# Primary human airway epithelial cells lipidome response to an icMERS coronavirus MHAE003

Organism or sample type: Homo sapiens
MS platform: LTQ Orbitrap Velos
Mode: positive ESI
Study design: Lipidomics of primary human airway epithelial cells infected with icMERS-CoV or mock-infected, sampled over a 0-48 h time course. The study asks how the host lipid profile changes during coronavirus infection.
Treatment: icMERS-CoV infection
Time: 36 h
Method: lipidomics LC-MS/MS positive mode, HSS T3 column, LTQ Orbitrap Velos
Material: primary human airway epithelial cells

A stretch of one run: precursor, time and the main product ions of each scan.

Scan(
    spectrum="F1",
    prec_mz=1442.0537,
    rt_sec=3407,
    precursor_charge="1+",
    x=np.array([364.3723, 365.3866, 484.5084, 577.6951, 578.8224, 583.7349, 601.8047, 602.7616, 701.8148, 717.5997, 718.7794, 719.8182, 724.7196, 725.8585, 726.7954, 742.7489, 743.7655, 786.9478, 941.2367, 942.1641]),
    y=np.array([286, 127, 35, 886, 717, 61, 76, 62, 38, 66, 538, 524, 999, 777, 37, 72, 111, 65, 132, 180])
)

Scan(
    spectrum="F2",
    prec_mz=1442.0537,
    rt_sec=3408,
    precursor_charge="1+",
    x=np.array([361.4139, 364.4357, 577.6973, 583.7429, 601.7785, 700.7365, 718.6981, 724.6884, 742.8511, 786.8947, 940.9673]),
    y=np.array([106, 210, 999, 53, 134, 34, 556, 867, 117, 31, 198])
)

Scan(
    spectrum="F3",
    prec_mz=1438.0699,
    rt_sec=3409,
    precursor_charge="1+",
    x=np.array([577.7545, 578.7711, 579.7792, 718.0184, 718.8663, 719.8274, 720.8271]),
    y=np.array([624, 999, 447, 57, 412, 635, 343])
)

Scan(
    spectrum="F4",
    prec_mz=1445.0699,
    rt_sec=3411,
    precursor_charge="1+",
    x=np.array([338.3715, 391.4440, 577.6887, 578.7343, 585.6266, 586.8893, 603.7446, 709.7865, 718.0619, 718.7371, 719.7899, 720.8228, 725.8634, 726.8021, 727.7286, 967.1395, 968.1755]),
    y=np.array([32, 81, 999, 671, 35, 59, 32, 43, 93, 523, 439, 33, 63, 516, 528, 107, 171])
)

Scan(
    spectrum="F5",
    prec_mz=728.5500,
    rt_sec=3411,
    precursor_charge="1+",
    x=np.array([337.4200, 338.3703, 339.3984, 388.4424, 389.4571, 390.4239, 391.4168, 392.4055, 709.7689, 710.7546]),
    y=np.array([168, 173, 81, 63, 81, 748, 999, 288, 261, 203])
)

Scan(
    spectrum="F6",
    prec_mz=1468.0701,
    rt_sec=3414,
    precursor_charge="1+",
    x=np.array([390.4303, 577.7419, 601.9048, 603.8191, 609.7766, 627.8322, 700.6483, 718.7893, 724.8776, 726.9283, 732.7538, 735.0042, 742.0688, 742.8899, 750.7473, 768.6963, 967.0601]),
    y=np.array([217, 744, 72, 57, 96, 134, 35, 477, 31, 49, 52, 44, 41, 61, 999, 123, 160])
)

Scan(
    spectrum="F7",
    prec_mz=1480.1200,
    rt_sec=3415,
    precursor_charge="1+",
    x=np.array([577.8564, 692.9065, 693.8591, 718.8683, 719.7874, 720.7877, 728.9818, 732.8752, 733.9891, 735.0829, 745.8328, 746.9989, 755.0293, 760.8032, 761.8322, 762.8967, 768.8063, 775.8890, 786.9670, 788.0417, 1421.5986, 1437.2656]),
    y=np.array([623, 235, 133, 574, 525, 303, 87, 332, 159, 122, 135, 120, 95, 502, 999, 613, 161, 117, 179, 117, 96, 97])
)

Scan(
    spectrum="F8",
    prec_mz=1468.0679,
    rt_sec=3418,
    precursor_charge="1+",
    x=np.array([390.4481, 391.4073, 577.8785, 578.8439, 579.8657, 603.7988, 604.8314, 610.8129, 611.7942, 718.9144, 719.8263, 720.8259, 725.6898, 726.7512, 744.7322, 750.7882, 751.8132, 752.7740, 968.1407, 969.0281, 993.1367]),
    y=np.array([203, 73, 95, 169, 66, 999, 37, 31, 66, 67, 64, 40, 41, 496, 780, 125, 210, 150, 35, 40, 141])
)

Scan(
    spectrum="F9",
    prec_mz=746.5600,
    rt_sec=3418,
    x=np.array([184.0733, 185.0770, 186.0777, 604.5389, 605.5416]),
    y=np.array([999, 102, 40, 48, 399])
)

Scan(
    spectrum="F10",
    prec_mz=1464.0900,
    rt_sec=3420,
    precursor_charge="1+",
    x=np.array([577.7535, 578.7322, 579.8134, 603.7601, 604.7532, 605.7469, 718.7450, 719.7836, 720.8228, 744.7863, 745.8184, 746.7829]),
    y=np.array([518, 773, 214, 770, 999, 451, 322, 457, 210, 460, 754, 386])
)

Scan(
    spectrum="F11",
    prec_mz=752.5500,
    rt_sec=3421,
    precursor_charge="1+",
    x=np.array([362.4420, 390.4656, 391.4407, 392.4639, 611.7794, 733.8962, 734.8220]),
    y=np.array([262, 701, 999, 597, 462, 30, 440])
)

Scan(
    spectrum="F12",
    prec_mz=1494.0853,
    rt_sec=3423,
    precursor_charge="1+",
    x=np.array([390.4292, 603.7523, 604.7526, 627.7695, 628.8356, 726.6613, 733.9636, 734.8409, 735.8771, 744.7453, 745.8458, 748.8259, 750.7641, 751.7958, 760.9371, 761.8682, 768.8660, 769.8280, 774.9938, 775.9346, 993.3403, 994.2246]),
    y=np.array([257, 625, 483, 355, 307, 152, 113, 924, 343, 515, 311, 125, 486, 519, 999, 468, 348, 194, 125, 92, 104, 195])
)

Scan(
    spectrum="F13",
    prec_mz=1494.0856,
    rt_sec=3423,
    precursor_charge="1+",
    x=np.array([361.3867, 390.4254, 603.7584, 627.7596, 706.7930, 726.8602, 733.0244, 733.8982, 734.8911, 744.7919, 748.9263, 750.1451, 750.8383, 760.8298, 762.0070, 767.9519, 768.7740, 774.8780, 786.9913, 787.9957, 993.1023, 1017.1259]),
    y=np.array([79, 273, 999, 396, 93, 151, 154, 155, 460, 738, 104, 106, 812, 639, 143, 90, 301, 69, 80, 117, 220, 69])
)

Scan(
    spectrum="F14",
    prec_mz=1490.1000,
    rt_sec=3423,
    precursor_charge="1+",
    x=np.array([97.9176, 102.1016, 137.0594, 184.0733, 214.1079, 217.9505, 337.3468, 358.2384, 428.2017, 458.5136, 479.2586, 535.3301, 604.5319, 605.5381, 644.4445, 883.1589, 1007.1046, 1024.1481, 1226.0425, 1262.9066, 1268.3810, 1297.0734]),
    y=np.array([47, 51, 48, 999, 46, 46, 54, 46, 48, 50, 59, 66, 60, 50, 55, 80, 52, 54, 49, 50, 144, 126])
)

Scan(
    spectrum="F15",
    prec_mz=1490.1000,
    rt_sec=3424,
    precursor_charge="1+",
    x=np.array([603.7238, 604.7002, 605.7150, 744.7815, 745.7762, 746.7419]),
    y=np.array([623, 999, 367, 426, 581, 281])
)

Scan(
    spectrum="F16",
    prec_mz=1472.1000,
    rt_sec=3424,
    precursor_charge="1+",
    x=np.array([390.4550, 391.4161, 392.4644, 586.7777, 587.7095, 603.7317, 604.7621, 605.8332, 709.6616, 726.8281, 727.8618, 728.8530, 744.7278, 745.7840, 746.8218, 993.3273, 994.2418, 995.1857]),
    y=np.array([125, 66, 47, 40, 32, 729, 999, 488, 34, 324, 446, 313, 460, 675, 422, 57, 137, 128])
)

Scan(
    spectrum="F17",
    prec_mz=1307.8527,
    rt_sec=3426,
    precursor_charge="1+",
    x=np.array([460.9547, 473.6710, 505.4085, 522.5508, 533.5764, 694.8949, 738.6957, 749.0549, 770.8572, 786.9136, 854.6001, 947.9794, 951.9308, 1013.0471, 1016.1847, 1017.1576, 1024.0907, 1268.9991, 1287.8854, 1290.0933, 1295.2601, 1301.9180]),
    y=np.array([92, 55, 37, 216, 47, 119, 79, 62, 37, 57, 200, 45, 98, 82, 478, 999, 69, 36, 53, 99, 66, 49])
)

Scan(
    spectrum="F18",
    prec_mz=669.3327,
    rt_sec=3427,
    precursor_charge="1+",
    x=np.array([295.3629, 340.1058, 650.8445, 652.3447]),
    y=np.array([807, 250, 120, 999])
)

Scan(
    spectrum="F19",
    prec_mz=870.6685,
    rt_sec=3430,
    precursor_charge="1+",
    x=np.array([184.1530, 210.0457, 440.5236, 559.8478, 582.8740, 613.8920, 615.7695, 629.8478, 684.0680, 684.8461, 685.8271, 688.0411, 770.6497, 772.9038, 810.3657, 811.1375, 812.0071, 812.8982, 822.8363, 838.8711, 853.0278]),
    y=np.array([355, 31, 42, 45, 37, 56, 71, 75, 32, 124, 575, 30, 36, 47, 101, 114, 167, 999, 35, 34, 330])
)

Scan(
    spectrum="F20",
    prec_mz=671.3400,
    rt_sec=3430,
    x=np.array([295.3593, 340.1725, 341.1760, 342.2177, 651.7717, 652.7198, 653.6641, 654.5085]),
    y=np.array([538, 83, 89, 157, 40, 93, 299, 999])
)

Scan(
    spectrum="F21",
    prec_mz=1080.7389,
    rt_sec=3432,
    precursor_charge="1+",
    x=np.array([576.7769, 594.8907, 738.8876, 756.7051, 900.9933, 918.8500, 1063.0188, 1064.0634]),
    y=np.array([364, 79, 34, 46, 162, 192, 999, 36])
)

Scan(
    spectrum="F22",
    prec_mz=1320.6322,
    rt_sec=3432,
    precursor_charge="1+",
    x=np.array([288.7390, 473.9235, 568.7274, 629.7787, 630.9916, 656.8846, 670.7397, 718.8776, 724.9365, 771.0895, 792.8208, 973.3185, 1028.9186, 1030.1416, 1045.1781, 1120.4907, 1123.4569, 1206.9028, 1230.0015, 1254.2911, 1274.4664, 1303.5277]),
    y=np.array([290, 191, 222, 310, 248, 175, 853, 272, 628, 169, 191, 167, 999, 550, 881, 207, 226, 283, 263, 182, 699, 231])
)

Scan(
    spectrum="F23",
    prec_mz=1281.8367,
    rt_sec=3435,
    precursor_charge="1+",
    x=np.array([496.2722, 522.5505, 559.7231, 605.7697, 615.0236, 627.3578, 697.5979, 699.6418, 700.9586, 733.6588, 755.3721, 786.9644, 881.4673, 894.3440, 947.8601, 998.0367, 999.2000, 1078.0848, 1233.2499, 1238.5808, 1265.5088, 1269.1501]),
    y=np.array([297, 342, 93, 101, 138, 98, 119, 303, 293, 90, 184, 999, 100, 99, 81, 120, 129, 136, 83, 88, 132, 138])
)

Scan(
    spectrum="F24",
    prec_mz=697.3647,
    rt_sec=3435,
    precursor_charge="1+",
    x=np.array([288.9576, 440.5318, 493.6599, 505.4875, 523.8450, 552.9660, 566.9586, 571.9230, 572.7637, 573.7023, 580.9765, 595.7675, 599.7349, 635.1511, 640.7110, 641.5869, 653.6699, 654.9506, 667.0261, 678.7503, 679.7795, 680.7243]),
    y=np.array([67, 161, 85, 67, 109, 136, 136, 95, 90, 295, 999, 113, 378, 69, 142, 93, 204, 93, 98, 499, 788, 347])
)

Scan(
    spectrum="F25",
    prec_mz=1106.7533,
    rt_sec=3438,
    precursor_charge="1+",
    x=np.array([491.4370, 499.5208, 502.4572, 524.7717, 615.5696, 620.9395, 622.5873, 625.4590, 703.5704, 758.9137, 801.0479, 803.9769, 826.6610, 919.5800, 969.5809, 971.1134, 987.0820, 1002.4493, 1025.4867, 1049.4022, 1081.5756, 1089.0880]),
    y=np.array([316, 305, 270, 921, 252, 530, 260, 291, 801, 541, 600, 254, 312, 497, 321, 294, 339, 479, 264, 299, 414, 999])
)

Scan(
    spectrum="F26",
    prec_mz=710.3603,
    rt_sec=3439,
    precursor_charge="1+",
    x=np.array([372.6892, 468.9514, 542.7606, 547.7660, 564.7438, 584.4034, 585.8154, 608.9421, 626.8944, 645.9060, 650.9432, 651.8119, 652.8059, 653.7037, 654.7286, 662.9807, 663.9429, 664.8307, 667.7721, 682.8677, 692.0970, 692.8766]),
    y=np.array([82, 128, 88, 147, 82, 89, 77, 75, 81, 97, 92, 100, 81, 217, 268, 78, 85, 137, 999, 84, 349, 411])
)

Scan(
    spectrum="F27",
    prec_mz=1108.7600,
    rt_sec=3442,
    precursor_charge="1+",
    x=np.array([222.7937, 366.2595, 482.5307, 489.7093, 498.6605, 565.8154, 594.5908, 660.0991, 737.9025, 781.8677, 824.7837, 841.1101, 867.0823, 930.9547, 976.9030, 993.2014, 1033.9099, 1048.9509, 1063.2301, 1073.1376, 1074.1968, 1091.4376]),
    y=np.array([98, 101, 96, 232, 82, 101, 103, 91, 90, 247, 148, 115, 104, 138, 115, 81, 120, 89, 423, 140, 114, 999])
)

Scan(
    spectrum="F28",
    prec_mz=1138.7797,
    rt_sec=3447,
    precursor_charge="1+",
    x=np.array([282.9894, 353.3856, 441.3678, 479.4997, 555.7740, 579.3561, 634.7703, 653.0535, 733.7950, 745.2081, 758.5756, 772.5389, 815.0632, 843.7920, 981.1248, 993.0249, 1001.8069, 1019.1143, 1041.2819, 1085.2251, 1121.1626, 1122.4686]),
    y=np.array([109, 100, 217, 104, 129, 114, 140, 999, 93, 162, 92, 175, 164, 261, 305, 103, 122, 122, 92, 114, 350, 237])
)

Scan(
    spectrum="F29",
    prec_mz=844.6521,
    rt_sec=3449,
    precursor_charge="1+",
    x=np.array([95.0845, 100.8658, 104.1072, 136.0996, 153.1538, 184.0731, 265.7096, 283.2654, 306.9609, 309.2831, 321.3124, 515.1663, 603.5153, 622.9403, 659.5987]),
    y=np.array([52, 38, 295, 47, 42, 999, 44, 48, 43, 56, 50, 55, 70, 55, 349])
)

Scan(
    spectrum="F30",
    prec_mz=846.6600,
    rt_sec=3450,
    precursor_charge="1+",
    x=np.array([184.1008, 184.8774, 659.8817, 660.7859, 661.8326, 787.9147, 788.8971, 828.8458]),
    y=np.array([999, 62, 43, 99, 450, 60, 53, 221])
)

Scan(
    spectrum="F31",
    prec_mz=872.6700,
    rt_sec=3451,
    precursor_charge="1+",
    x=np.array([184.2089, 246.2480, 262.1307, 441.8007, 530.7144, 534.6304, 582.9338, 617.8079, 643.6730, 686.0732, 687.9182, 769.9822, 786.1002, 786.8685, 787.9456, 812.9343, 813.9459, 814.9836, 827.8503, 838.0389, 854.9509, 855.9646]),
    y=np.array([308, 135, 38, 56, 37, 44, 44, 101, 40, 43, 999, 39, 36, 101, 546, 61, 128, 687, 55, 37, 498, 98])
)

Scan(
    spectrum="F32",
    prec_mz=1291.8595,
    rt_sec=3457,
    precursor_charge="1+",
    x=np.array([537.6831, 626.1935, 656.9253, 657.9325, 658.8767, 661.1955, 669.8297, 674.9857, 675.9166, 677.0194, 688.9185, 751.6459, 752.6937, 826.5941, 1001.3143, 1038.0703, 1058.6655, 1072.9263, 1234.0881, 1242.4049, 1273.5969, 1274.5123]),
    y=np.array([445, 300, 728, 342, 692, 528, 999, 319, 514, 293, 929, 474, 456, 325, 996, 431, 460, 305, 402, 333, 776, 728])
)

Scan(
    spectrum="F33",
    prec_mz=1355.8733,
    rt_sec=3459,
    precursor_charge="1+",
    x=np.array([393.6761, 568.8699, 610.5419, 624.7196, 667.1229, 684.7990, 775.0405, 786.8687, 787.9336, 788.8079, 814.0397, 825.6517, 918.8893, 991.3940, 1065.2349, 1152.0078, 1153.1639, 1165.3357, 1175.3279, 1284.3180, 1320.5825, 1338.2424]),
    y=np.array([127, 140, 103, 108, 96, 159, 227, 749, 999, 275, 134, 221, 135, 190, 561, 94, 764, 103, 120, 189, 111, 184])
)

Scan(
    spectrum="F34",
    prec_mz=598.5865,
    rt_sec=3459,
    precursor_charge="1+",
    x=np.array([204.1833, 230.1998, 248.2683, 292.3461, 299.2807, 311.3853, 324.3764, 328.8068, 380.8909, 424.6519, 522.5129, 535.8979, 536.7229, 540.7230, 542.6200, 553.6821, 562.7230, 579.8226, 580.7707, 581.7079, 590.0089]),
    y=np.array([69, 46, 49, 30, 120, 42, 34, 34, 36, 45, 47, 110, 52, 400, 197, 41, 55, 92, 999, 258, 44])
)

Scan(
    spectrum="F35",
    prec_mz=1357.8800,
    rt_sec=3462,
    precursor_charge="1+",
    x=np.array([586.7020, 667.9579, 718.9845, 719.8983, 755.0409, 760.9479, 774.7700, 781.7870, 786.9673, 788.8721, 790.0431, 790.8822, 792.0507, 803.0442, 803.9578, 1053.2656, 1065.2351, 1066.9746, 1115.5734, 1153.2419, 1155.0043, 1340.1479]),
    y=np.array([156, 219, 148, 366, 149, 257, 999, 213, 129, 330, 210, 131, 202, 131, 202, 155, 263, 609, 142, 180, 384, 564])
)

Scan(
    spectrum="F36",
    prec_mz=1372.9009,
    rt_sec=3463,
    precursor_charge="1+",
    x=np.array([331.7842, 346.8885, 451.1804, 707.7024, 718.8259, 720.3000, 744.1346, 786.9758, 787.9033, 789.0288, 807.0577, 830.9670, 885.1265, 919.9805, 1085.4365, 1113.1351, 1226.3851, 1232.4617, 1241.5493, 1267.1455, 1354.4139, 1356.6201]),
    y=np.array([178, 202, 86, 290, 105, 266, 139, 999, 989, 713, 446, 329, 93, 255, 294, 89, 103, 99, 113, 131, 137, 308])
)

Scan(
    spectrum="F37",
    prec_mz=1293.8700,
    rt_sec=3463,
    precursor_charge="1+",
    x=np.array([436.4586, 631.8414, 675.5997, 706.7967, 715.9248, 735.8066, 741.3938, 779.2267, 855.7551, 876.9629, 934.7384, 994.1283, 1002.7557, 1064.4718, 1189.3152, 1223.1250, 1234.4048, 1235.5570, 1237.1464, 1262.5536, 1265.5695, 1275.5541]),
    y=np.array([454, 264, 281, 999, 504, 359, 270, 326, 311, 576, 848, 252, 247, 604, 618, 549, 602, 412, 631, 522, 743, 591])
)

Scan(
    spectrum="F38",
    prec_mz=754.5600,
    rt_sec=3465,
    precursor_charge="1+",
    x=np.array([390.4668, 391.4579, 392.4434, 695.7865, 735.8552, 736.8075]),
    y=np.array([645, 999, 539, 41, 43, 382])
)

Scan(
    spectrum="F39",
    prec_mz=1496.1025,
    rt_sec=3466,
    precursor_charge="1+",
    x=np.array([363.4495, 390.4202, 391.4415, 603.8169, 604.7875, 611.7693, 629.7817, 630.7804, 721.8981, 722.8898, 726.9013, 727.8692, 735.9047, 744.7765, 745.8069, 752.0165, 752.8141, 753.8414, 770.9163, 771.8821, 993.2234, 994.1780]),
    y=np.array([110, 248, 98, 997, 999, 99, 510, 402, 75, 55, 124, 124, 50, 663, 528, 129, 703, 734, 291, 264, 191, 241])
)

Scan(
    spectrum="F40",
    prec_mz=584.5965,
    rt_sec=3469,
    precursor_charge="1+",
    x=np.array([422.7138, 436.7387, 438.6744, 450.7398, 454.6734, 464.7598, 468.6731, 478.7113, 482.7005, 492.7899, 494.7428, 496.7242, 506.7646, 508.8296, 510.7389, 522.7784, 524.7557, 538.8077, 548.8057, 550.7862, 566.8015, 567.8518]),
    y=np.array([36, 35, 36, 42, 184, 53, 127, 39, 111, 36, 32, 110, 34, 36, 112, 44, 144, 108, 42, 31, 999, 61])
)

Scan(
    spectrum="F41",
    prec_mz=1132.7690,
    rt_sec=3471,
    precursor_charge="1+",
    x=np.array([477.5428, 530.5089, 541.5701, 547.5365, 571.5459, 586.7646, 627.9420, 628.8893, 647.1097, 731.5323, 767.0751, 772.7659, 808.9712, 894.9746, 943.3573, 971.1063, 1021.3895, 1072.9673, 1097.1741, 1101.3156, 1115.2135, 1116.3906]),
    y=np.array([153, 196, 150, 191, 128, 161, 120, 999, 409, 129, 136, 114, 143, 318, 147, 246, 171, 251, 162, 339, 269, 124])
)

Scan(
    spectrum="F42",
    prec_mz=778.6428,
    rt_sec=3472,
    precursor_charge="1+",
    x=np.array([95.0856, 121.1017, 125.0001, 135.1163, 184.0733, 185.0769, 186.0777, 187.0812]),
    y=np.array([47, 31, 68, 33, 999, 301, 293, 56])
)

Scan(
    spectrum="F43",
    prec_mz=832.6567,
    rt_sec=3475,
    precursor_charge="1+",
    x=np.array([184.0732, 246.0888, 339.2892, 396.3623, 494.3391]),
    y=np.array([98, 999, 57, 121, 249])
)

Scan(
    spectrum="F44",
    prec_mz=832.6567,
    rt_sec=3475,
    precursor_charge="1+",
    x=np.array([246.1993, 494.5103, 647.8196, 773.7649, 814.8999]),
    y=np.array([540, 999, 58, 98, 327])
)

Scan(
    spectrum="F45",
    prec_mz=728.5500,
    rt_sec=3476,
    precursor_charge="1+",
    x=np.array([364.4402, 365.4179, 366.3645, 388.4463, 389.4700, 390.4263, 391.4473, 392.4709, 586.8478, 587.7671, 709.7703, 710.7834]),
    y=np.array([999, 755, 177, 82, 90, 207, 170, 47, 41, 865, 315, 177])
)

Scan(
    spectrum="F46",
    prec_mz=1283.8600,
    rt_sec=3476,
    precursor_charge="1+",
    x=np.array([396.4483, 538.7901, 566.9261, 652.4617, 695.1232, 718.8124, 719.8552, 720.7896, 735.0692, 744.8842, 745.7954, 746.9011, 757.9388, 760.7980, 919.2225, 1027.6608, 1065.9598, 1152.0829, 1216.2115, 1218.8845, 1224.3066, 1266.5647]),
    y=np.array([292, 396, 271, 314, 470, 382, 593, 440, 489, 809, 299, 835, 280, 999, 333, 991, 306, 294, 288, 266, 286, 420])
)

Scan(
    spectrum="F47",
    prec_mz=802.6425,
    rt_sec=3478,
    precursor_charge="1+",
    x=np.array([184.0927, 185.0834, 186.1404, 439.5184, 453.4896, 499.4203, 517.6160, 603.7607, 617.8325, 661.8185, 679.1488, 741.7390, 743.9955, 744.8259, 784.7885]),
    y=np.array([999, 310, 102, 110, 49, 213, 36, 165, 266, 265, 42, 136, 116, 675, 238])
)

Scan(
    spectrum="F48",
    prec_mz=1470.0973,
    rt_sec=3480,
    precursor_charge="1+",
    x=np.array([363.4487, 364.3351, 577.7476, 585.7769, 603.7180, 629.7946, 721.8546, 722.9022, 723.8886, 726.6760, 744.7021, 746.8270, 747.9204, 748.8448, 752.8571, 770.7764, 966.9995]),
    y=np.array([41, 106, 36, 48, 999, 67, 78, 68, 41, 450, 757, 48, 58, 54, 52, 42, 133])
)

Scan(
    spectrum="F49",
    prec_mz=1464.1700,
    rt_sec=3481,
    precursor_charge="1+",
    x=np.array([718.8414, 719.8763, 720.8022, 734.8657, 744.8411, 745.8567, 746.8617, 758.8197, 903.9211, 927.9497, 1405.4934]),
    y=np.array([82, 92, 999, 112, 735, 109, 38, 165, 37, 99, 54])
)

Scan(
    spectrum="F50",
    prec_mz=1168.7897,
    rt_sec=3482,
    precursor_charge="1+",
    x=np.array([281.7187, 282.3416, 326.3473, 490.8746, 510.7012, 607.6138, 608.4033, 642.6265, 664.8831, 682.9442, 733.3428, 808.9495, 845.0153, 851.6577, 865.1711, 888.3730, 916.0248, 988.8921, 1007.1298, 1137.1876, 1151.1643, 1152.2000]),
    y=np.array([164, 234, 234, 142, 212, 140, 226, 151, 414, 623, 165, 216, 553, 134, 180, 378, 206, 158, 999, 163, 313, 217])
)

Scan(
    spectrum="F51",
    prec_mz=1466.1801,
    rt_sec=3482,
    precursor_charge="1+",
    x=np.array([720.1134, 720.8898, 721.8472, 722.8081, 734.8730, 735.8860, 744.8760, 745.8762, 746.8702, 747.8778, 758.8796, 759.8947, 760.9896, 903.9716, 905.0217, 927.9679, 928.9728, 929.8915, 1406.4906, 1407.5260]),
    y=np.array([54, 999, 861, 200, 107, 103, 502, 601, 372, 42, 117, 108, 53, 62, 40, 58, 87, 38, 61, 45])
)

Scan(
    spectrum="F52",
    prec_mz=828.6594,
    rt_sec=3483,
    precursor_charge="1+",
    x=np.array([184.2221, 629.7578, 643.8274, 687.8486, 707.7515, 741.8185, 769.8789, 770.7714, 810.8931, 811.7993]),
    y=np.array([179, 142, 843, 336, 85, 36, 187, 999, 234, 56])
)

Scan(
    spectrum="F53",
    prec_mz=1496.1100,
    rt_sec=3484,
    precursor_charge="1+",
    x=np.array([364.4309, 603.7322, 627.9016, 628.9459, 629.8083, 720.8304, 721.9238, 722.9592, 726.7831, 734.8885, 746.8811, 748.9208, 752.7380, 769.2589, 770.7434, 774.8701, 775.8840, 789.9794, 993.1047]),
    y=np.array([90, 60, 45, 68, 999, 133, 164, 35, 294, 31, 32, 46, 68, 48, 862, 88, 93, 31, 141])
)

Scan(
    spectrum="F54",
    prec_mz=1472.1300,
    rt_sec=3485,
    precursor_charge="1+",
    x=np.array([366.2797, 443.4272, 504.5202, 587.8020, 603.7751, 604.7579, 605.7991, 629.8624, 630.7796, 654.8740, 726.8370, 727.8474, 728.8372, 744.7650, 745.7758, 746.8906, 968.1993, 969.1455, 1149.3899, 1322.6796, 1331.8044]),
    y=np.array([49, 33, 46, 54, 697, 999, 412, 65, 33, 63, 183, 534, 220, 530, 797, 441, 132, 150, 35, 58, 46])
)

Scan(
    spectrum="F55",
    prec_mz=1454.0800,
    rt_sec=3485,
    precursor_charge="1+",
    x=np.array([363.4424, 364.3584, 365.4055, 366.3871, 486.4272, 585.7975, 586.7849, 587.7474, 709.9019, 720.8806, 721.9562, 726.7056, 727.7577, 728.7245, 733.9052, 734.8010, 735.8412, 747.7747, 949.0022, 949.9919, 951.2433, 1394.3610]),
    y=np.array([133, 359, 203, 56, 52, 68, 166, 62, 51, 305, 58, 640, 999, 510, 46, 177, 39, 44, 109, 167, 180, 43])
)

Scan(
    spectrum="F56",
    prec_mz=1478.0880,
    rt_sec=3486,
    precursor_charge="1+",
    x=np.array([364.4028, 611.7834, 718.9305, 719.8696, 720.9155, 721.9687, 726.7947, 727.8449, 732.8601, 734.9078, 735.8290, 744.8691, 745.8513, 746.9951, 748.8894, 752.8994, 753.9437, 758.8746, 761.0033, 772.8593, 975.2532, 976.2198]),
    y=np.array([307, 201, 386, 134, 298, 164, 415, 413, 222, 588, 247, 788, 300, 186, 121, 999, 811, 391, 417, 125, 255, 232])
)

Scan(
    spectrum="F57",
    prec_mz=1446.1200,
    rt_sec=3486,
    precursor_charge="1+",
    x=np.array([577.7064, 578.7849, 579.8130, 603.6940, 629.7532, 676.7322, 720.9253, 726.8716, 728.9188, 744.8097, 768.9178, 770.7194, 771.7072, 838.8291, 942.7168, 993.1312]),
    y=np.array([45, 74, 82, 43, 999, 108, 82, 57, 34, 99, 40, 683, 38, 30, 36, 132])
)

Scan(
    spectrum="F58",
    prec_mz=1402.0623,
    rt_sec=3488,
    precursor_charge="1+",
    x=np.array([364.4459, 535.6764, 585.8618, 675.7651, 676.7876, 708.9021, 725.7604, 726.7790, 897.9316, 899.0747, 949.1676]),
    y=np.array([388, 103, 103, 52, 411, 36, 79, 999, 32, 177, 162])
)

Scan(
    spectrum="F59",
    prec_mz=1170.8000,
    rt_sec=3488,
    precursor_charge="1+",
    x=np.array([445.5136, 510.5207, 551.9612, 605.9517, 609.7882, 683.8735, 684.8819, 696.4811, 723.3821, 786.9590, 839.3456, 847.0425, 860.6976, 955.3068, 1007.9908, 1009.2202, 1009.9182, 1029.9934, 1091.0011, 1111.9126, 1139.0007, 1153.2920]),
    y=np.array([144, 165, 112, 118, 95, 327, 694, 101, 340, 122, 280, 250, 247, 188, 189, 408, 99, 164, 108, 189, 224, 999])
)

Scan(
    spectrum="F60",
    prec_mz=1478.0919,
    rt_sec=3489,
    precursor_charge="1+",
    x=np.array([363.4363, 364.3863, 389.2951, 390.4451, 585.7706, 611.7507, 718.7574, 720.9429, 726.0918, 726.7739, 732.8354, 733.9521, 734.8909, 744.8270, 745.8911, 746.8116, 747.9053, 752.7328, 758.8415, 760.7772, 949.1545, 975.1431]),
    y=np.array([129, 138, 41, 231, 72, 88, 62, 60, 32, 458, 67, 46, 199, 248, 79, 131, 32, 999, 71, 128, 38, 216])
)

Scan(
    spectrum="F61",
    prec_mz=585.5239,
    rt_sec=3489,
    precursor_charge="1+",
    x=np.array([272.3328, 279.3405, 280.3213, 426.7059, 441.6988, 456.7117, 474.4738, 484.7534, 494.7624, 496.7236, 512.7454, 525.8209, 529.6301, 530.5428, 531.4933, 539.8635, 550.7158, 566.8708, 567.7796, 568.7445]),
    y=np.array([38, 249, 231, 31, 103, 32, 77, 37, 166, 39, 77, 49, 141, 925, 34, 63, 80, 31, 450, 999])
)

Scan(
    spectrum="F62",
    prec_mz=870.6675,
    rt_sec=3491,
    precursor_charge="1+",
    x=np.array([104.1073, 158.9176, 160.9587, 162.0705, 171.9334, 184.0732, 276.8191, 307.2608, 309.1152, 309.2768, 357.3844, 366.9908, 421.8405, 685.6136, 870.6691]),
    y=np.array([76, 30, 31, 33, 33, 999, 35, 45, 37, 140, 36, 32, 32, 117, 41])
)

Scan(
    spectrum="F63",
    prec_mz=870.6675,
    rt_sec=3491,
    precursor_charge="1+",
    x=np.array([184.1922, 309.3826, 614.8060, 615.8005, 684.9109, 685.8489, 686.9266, 812.8912, 852.8944, 853.8368]),
    y=np.array([65, 91, 69, 114, 83, 999, 54, 653, 123, 34])
)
